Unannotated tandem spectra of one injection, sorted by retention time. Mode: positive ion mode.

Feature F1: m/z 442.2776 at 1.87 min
strong (>30%): 230.1151
medium (5-30%): 70.0674 86.0958 133.0612 185.1669 188.0752 213.0887 215.1435 231.1212 244.1295
weak (<5%): 147.0754 173.1313

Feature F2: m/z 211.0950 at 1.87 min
strong (>30%): 168.0691 183.0934 196.0664
medium (5-30%): 169.0724 181.0753 184.0948 197.0693

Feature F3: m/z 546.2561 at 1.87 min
strong (>30%): 187.1075 235.0925 332.1457
medium (5-30%): 70.0667 142.0900 148.0610 157.0974 185.0929 186.0989 215.1327 216.1396 225.1179 227.9768 230.1154 236.0956 314.1326 333.1541 431.2108

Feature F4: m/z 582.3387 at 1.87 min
strong (>30%): 129.1058 215.1404 240.1349
medium (5-30%): 130.1111 139.0836 167.0854 216.1410 222.1232 227.1499 239.1509 242.1353 254.1489 343.2335 344.2359 351.1672 368.1972 465.2492 483.2547

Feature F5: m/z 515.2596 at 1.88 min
strong (>30%): 302.1346
medium (5-30%): 127.0864 141.1031 155.0827 169.0962 186.1218 205.0832 230.1087 303.1338
weak (<5%): 70.0657 225.1179

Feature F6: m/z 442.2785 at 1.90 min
strong (>30%): 230.1156
medium (5-30%): 70.0664 86.0972 147.0796 185.1653 213.0893 231.1172 244.1329

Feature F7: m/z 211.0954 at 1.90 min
strong (>30%): 168.0699 183.0924 196.0645
medium (5-30%): 169.0738 184.0972 197.0700
weak (<5%): 182.0871

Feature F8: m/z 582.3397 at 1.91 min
strong (>30%): 129.1025 215.1414
medium (5-30%): 180.0744 195.0824 212.1026 216.1459 222.1197 240.1263 279.1439 333.1537 343.2381 350.1745 351.1645 368.1951 465.2487 466.2484 536.3195 564.3203

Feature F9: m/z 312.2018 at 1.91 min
strong (>30%): 213.1251
medium (5-30%): 70.0672 72.0829 98.0607 116.0732 169.1312 214.1258

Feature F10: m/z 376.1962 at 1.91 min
strong (>30%): 153.0987 229.1554 239.1404 312.1942
medium (5-30%): 86.0978 125.0733 136.0706 181.0995 183.1456 199.1138 201.1291 227.1358 240.1461 247.1296 263.1112 266.1565 267.1357 294.1840

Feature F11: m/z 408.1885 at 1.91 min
strong (>30%): 245.1159
medium (5-30%): 86.0978 120.0793 136.0772 137.0784 148.0562 194.1045 199.1093 201.1200 213.1228 233.1335 246.1164 261.1227 268.1082 271.1224 289.0718 305.1013 379.1624

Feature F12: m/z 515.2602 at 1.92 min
strong (>30%): 302.1365
medium (5-30%): 127.0888 155.0858 169.0940 173.1079 186.1269 201.1291 205.0805 214.1234 225.1272 244.1304 271.1119 284.1191 285.1317 298.1495 300.1748 303.1228 304.1356

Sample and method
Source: Pseudomonas aeruginosa
Mass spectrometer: microTOF LC
Study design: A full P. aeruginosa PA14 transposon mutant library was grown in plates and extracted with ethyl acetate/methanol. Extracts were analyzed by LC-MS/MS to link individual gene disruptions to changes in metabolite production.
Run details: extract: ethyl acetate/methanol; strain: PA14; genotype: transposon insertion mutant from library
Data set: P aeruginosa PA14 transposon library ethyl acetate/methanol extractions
